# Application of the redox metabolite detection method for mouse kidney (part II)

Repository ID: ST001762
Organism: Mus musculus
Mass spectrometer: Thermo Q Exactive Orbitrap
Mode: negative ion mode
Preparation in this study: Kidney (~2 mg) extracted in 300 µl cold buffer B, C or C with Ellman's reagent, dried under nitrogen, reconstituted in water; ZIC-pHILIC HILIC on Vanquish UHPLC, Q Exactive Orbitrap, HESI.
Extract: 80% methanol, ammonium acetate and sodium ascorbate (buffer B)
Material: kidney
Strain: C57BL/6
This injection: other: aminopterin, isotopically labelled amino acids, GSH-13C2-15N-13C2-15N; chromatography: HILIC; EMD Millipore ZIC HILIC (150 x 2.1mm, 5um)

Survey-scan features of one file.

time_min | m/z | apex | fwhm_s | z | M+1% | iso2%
1.99 | 223.028 | 2.2e5 | 3 | - | - | -
1.99 | 196.984 | 2.1e5 | 110 | - | - | -
1.99 | 254.176 | 1.9e5 | 10 | - | - | -
1.99 | 243.196 | 1.7e5 | 9 | - | - | -
1.99 | 211.170 | 1.6e5 | 9 | - | - | -
1.99 | 343.260 | 1.5e5 | 9 | - | - | -
1.99 | 643.319 | 1.5e5 | 17 | - | - | -
1.99 | 153.992 | 1.5e5 | 28 | - | - | -
1.99 | 296.187 | 1.3e5 | 6 | - | - | -
1.99 | 313.239 | 1.3e5 | 7 | - | - | -
1.99 | 245.141 | 1.2e5 | 3 | - | - | -
1.99 | 569.273 | 1.2e5 | 7 | - | - | -
1.99 | 84.842 | 1.0e5 | 7 | - | - | -
1.99 | 661.278 | 9.3e4 | 4 | - | - | -
1.99 | 256.192 | 8.7e4 | 7 | - | - | -
1.99 | 510.320 | 8.4e4 | 6 | - | - | -
1.99 | 497.682 | 8.3e4 | 3 | - | - | -
1.99 | 312.128 | 7.9e4 | 4 | - | - | -
1.99 | 450.206 | 7.8e4 | 4 | - | - | -
2.01 | 266.140 | 3.1e5 | 8 | - | - | -
2.01 | 241.181 | 2.6e5 | 12 | - | - | -
2.01 | 597.305 | 2.5e5 | 12 | - | - | -
2.01 | 296.133 | 2.1e5 | 10 | - | - | -
2.01 | 249.149 | 1.2e5 | 5 | - | - | -
2.02 | 501.282 | 5.0e5 | 16 | 1 | 16 | -
2.02 | 240.161 | 4.2e5 | 7 | - | - | -
2.02 | 213.150 | 4.0e5 | 10 | - | - | -
2.02 | 96.977 | 3.6e5 | 89 | - | - | -
2.02 | 252.160 | 2.0e5 | 8 | - | - | -
2.02 | 461.682 | 1.7e5 | 3 | - | - | -
2.02 | 230.122 | 1.7e5 | 5 | - | - | -
2.02 | 220.110 | 1.6e5 | 6 | - | - | -
2.02 | 482.289 | 1.5e5 | 5 | - | - | -
2.02 | 386.227 | 1.5e5 | 9 | - | - | -
2.02 | 645.301 | 1.4e5 | 14 | - | - | -
2.02 | 348.149 | 1.3e5 | 4 | - | - | -
2.02 | 242.122 | 1.3e5 | 7 | - | - | -
2.02 | 207.139 | 1.1e5 | 7 | - | - | -
2.02 | 369.220 | 1.0e5 | 4 | - | - | -
2.02 | 441.229 | 8.1e4 | 3 | - | - | -
